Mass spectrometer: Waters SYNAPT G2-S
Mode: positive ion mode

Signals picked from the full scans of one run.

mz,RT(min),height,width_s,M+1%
227.091,7.29,8.5e2,8,-
199.144,7.29,5.8e2,10,-
346.124,7.29,5.4e2,7,-
138.022,7.29,5.1e2,21,-
209.081,7.29,5.0e2,7,-
438.156,7.29,4.4e2,7,-
289.114,7.31,1.9e3,7,20
305.088,7.31,1.7e3,7,11
267.659,7.31,7.9e2,9,-
167.070,7.31,7.7e2,7,-
267.684,7.31,6.2e2,12,-
289.090,7.31,5.1e2,12,-
267.111,7.31,4.7e2,8,-
524.235,7.32,1.1e3,6,24
184.073,7.32,9.6e2,19,-
280.091,7.32,9.4e2,20,-
127.039,7.32,9.2e2,20,-
267.699,7.32,7.6e2,6,-
438.195,7.32,5.6e2,11,-
360.148,7.34,1.0e3,17,23
686.193,7.34,8.5e2,8,-
267.605,7.34,5.6e2,7,-
267.592,7.34,5.4e2,10,-
168.065,7.36,1.7e3,6,-
267.408,7.36,5.3e2,5,-
426.195,7.36,5.0e2,21,-
345.175,7.36,4.8e2,10,-
326.115,7.38,5.4e2,17,-
292.102,7.39,1.2e3,10,16
330.190,7.39,8.7e2,4,-
348.068,7.39,5.9e2,8,-
121.028,7.39,4.5e2,21,-
147.113,7.41,7.8e2,6,-
408.148,7.41,6.9e2,5,-
137.060,7.41,6.2e2,5,-
167.034,7.41,5.4e2,9,-
267.582,7.41,5.1e2,13,-
687.202,7.41,5.0e2,21,-
197.043,7.41,4.7e2,19,-
393.167,7.43,1.5e3,5,-
208.027,7.43,5.6e2,5,-
626.310,7.44,9.3e2,6,44
377.143,7.44,8.4e2,8,23
173.099,7.44,6.5e2,19,-
239.139,7.44,6.3e2,5,-
134.096,7.44,5.7e2,6,-
267.652,7.46,8.6e2,10,-
267.614,7.46,7.5e2,18,-
267.671,7.46,5.8e2,12,-
267.550,7.46,4.7e2,12,-
180.101,7.48,1.2e3,11,-
267.646,7.48,1.0e3,14,-
267.711,7.48,9.7e2,6,-
267.697,7.48,7.6e2,10,-
267.431,7.48,5.9e2,5,-
267.545,7.48,5.4e2,9,-
314.123,7.48,4.8e2,8,-
267.738,7.48,4.7e2,14,-
267.560,7.48,4.5e2,9,-
272.042,7.48,4.5e2,14,-
154.086,7.50,1.9e3,18,-
305.088,7.50,1.2e3,6,-
267.636,7.50,1.2e3,8,-
179.117,7.50,1.1e3,19,-
128.107,7.50,9.3e2,31,-
164.106,7.50,9.0e2,20,-
267.596,7.50,8.2e2,7,-
267.688,7.50,8.0e2,8,-
267.608,7.50,6.9e2,8,-
267.734,7.50,6.6e2,9,-
110.096,7.50,5.9e2,11,-
267.574,7.50,5.7e2,7,-
596.302,7.50,5.5e2,15,-
205.133,7.50,5.4e2,11,-
267.537,7.50,5.1e2,9,-
267.751,7.50,4.9e2,5,-
221.128,7.50,4.4e2,11,-
267.565,7.51,5.6e2,16,-
442.095,7.53,8.0e2,5,-
267.625,7.53,6.9e2,18,-
707.217,7.56,2.3e3,8,20
160.075,7.56,1.2e3,14,-
159.077,7.56,1.1e3,6,-
260.123,7.56,8.1e2,24,-
303.165,7.56,7.7e2,6,-
596.298,7.56,6.0e2,12,-
723.192,7.56,5.1e2,13,-
240.169,7.56,4.9e2,6,-
685.238,7.56,4.3e2,14,-
163.060,7.58,2.4e3,8,-
327.154,7.58,1.9e3,7,-
304.149,7.58,1.4e3,10,-
336.106,7.58,1.3e3,6,-
343.122,7.58,1.0e3,7,-
177.102,7.58,7.5e2,6,-
242.113,7.58,7.4e2,12,-
326.119,7.58,7.0e2,6,-
357.211,7.58,5.1e2,36,-
279.133,7.58,4.9e2,20,-
276.118,7.59,1.5e3,6,-
208.027,7.59,8.0e2,4,-
174.076,7.59,7.9e2,10,-
128.070,7.59,7.8e2,7,-
204.086,7.59,6.2e2,11,-
216.086,7.59,5.9e2,9,-
240.133,7.59,5.4e2,12,-
314.159,7.59,5.0e2,16,-
262.103,7.61,1.6e3,7,-
234.097,7.61,1.0e3,10,-
256.117,7.61,9.0e2,8,-
253.154,7.61,9.0e2,17,-
138.973,7.61,8.7e2,8,-
269.112,7.61,8.6e2,8,-
224.102,7.61,8.2e2,15,-
190.017,7.61,6.9e2,5,-
232.117,7.61,6.6e2,7,-
319.149,7.61,6.6e2,5,-
238.106,7.61,6.5e2,10,-
326.129,7.61,5.8e2,10,-
257.113,7.61,5.7e2,15,-
368.153,7.61,5.6e2,13,-
386.164,7.61,5.5e2,11,-
318.130,7.61,5.5e2,9,-
283.128,7.63,1.4e3,8,-
213.122,7.63,1.2e3,8,-
301.139,7.63,1.2e3,4,-
379.148,7.63,8.9e2,8,-
370.148,7.63,7.2e2,8,26
285.144,7.63,6.9e2,7,-
313.138,7.63,5.1e2,17,-
241.119,7.63,5.1e2,16,-
638.297,7.63,5.0e2,18,-
206.044,7.63,4.7e2,5,-
264.106,7.63,4.5e2,17,-
191.036,7.63,4.4e2,7,-
152.070,7.63,4.4e2,6,-
357.164,7.64,2.2e3,6,21
383.201,7.64,1.3e3,7,-
261.107,7.64,1.1e3,7,-
268.117,7.64,1.0e3,8,-
211.057,7.64,8.0e2,6,-
166.097,7.64,7.2e2,9,-
265.083,7.64,6.8e2,5,-
474.160,7.64,5.5e2,14,-
688.196,7.64,5.5e2,11,-
416.155,7.64,5.1e2,6,-
810.370,7.64,4.9e2,13,40
258.111,7.64,4.5e2,10,-
275.159,7.66,2.4e3,5,15
297.106,7.66,1.0e3,21,-
724.336,7.66,7.2e2,9,-
341.134,7.66,7.1e2,6,-
251.102,7.66,7.0e2,11,-
456.150,7.66,6.8e2,11,-
203.102,7.66,6.7e2,9,-
259.139,7.66,6.4e2,11,-
240.085,7.66,4.6e2,8,-
144.101,7.68,2.2e3,13,-
295.127,7.68,1.5e3,6,27
190.107,7.68,1.5e3,18,23
224.091,7.68,1.1e3,8,-
215.138,7.68,1.0e3,7,-
384.186,7.68,7.4e2,17,-
114.066,7.68,6.4e2,15,-
424.182,7.68,5.4e2,21,-
168.065,7.70,1.6e3,6,-
101.060,7.70,1.2e3,5,-
138.055,7.70,7.7e2,19,-
306.153,7.70,6.8e2,19,-
217.128,7.70,5.7e2,12,-
313.051,7.71,1.8e3,7,-
247.128,7.71,1.3e3,7,-
370.073,7.71,9.7e2,5,-
423.195,7.71,7.6e2,10,-
336.163,7.71,7.6e2,13,-
192.032,7.71,6.6e2,7,-
285.036,7.71,5.8e2,7,-
242.102,7.71,4.8e2,20,-
812.438,7.73,1.5e3,5,27
380.154,7.73,8.1e2,12,-
322.149,7.73,8.1e2,14,-
312.155,7.73,7.9e2,8,-
268.299,7.73,7.0e2,27,-
174.039,7.73,7.0e2,6,-
118.086,7.73,6.5e2,11,-
187.108,7.73,4.4e2,18,-
360.200,7.75,1.4e3,13,22
834.234,7.75,1.3e3,23,-
316.050,7.75,1.2e3,9,-
222.096,7.75,6.8e2,11,-
253.116,7.75,5.9e2,13,-
290.132,7.75,5.2e2,9,-
233.113,7.75,5.0e2,19,-
218.113,7.76,1.9e3,6,-
362.215,7.76,1.4e3,7,-
227.090,7.76,1.1e3,6,-
242.014,7.76,1.0e3,9,-
269.149,7.76,6.0e2,8,-
311.122,7.78,2.3e3,7,-
184.096,7.78,9.1e2,7,-
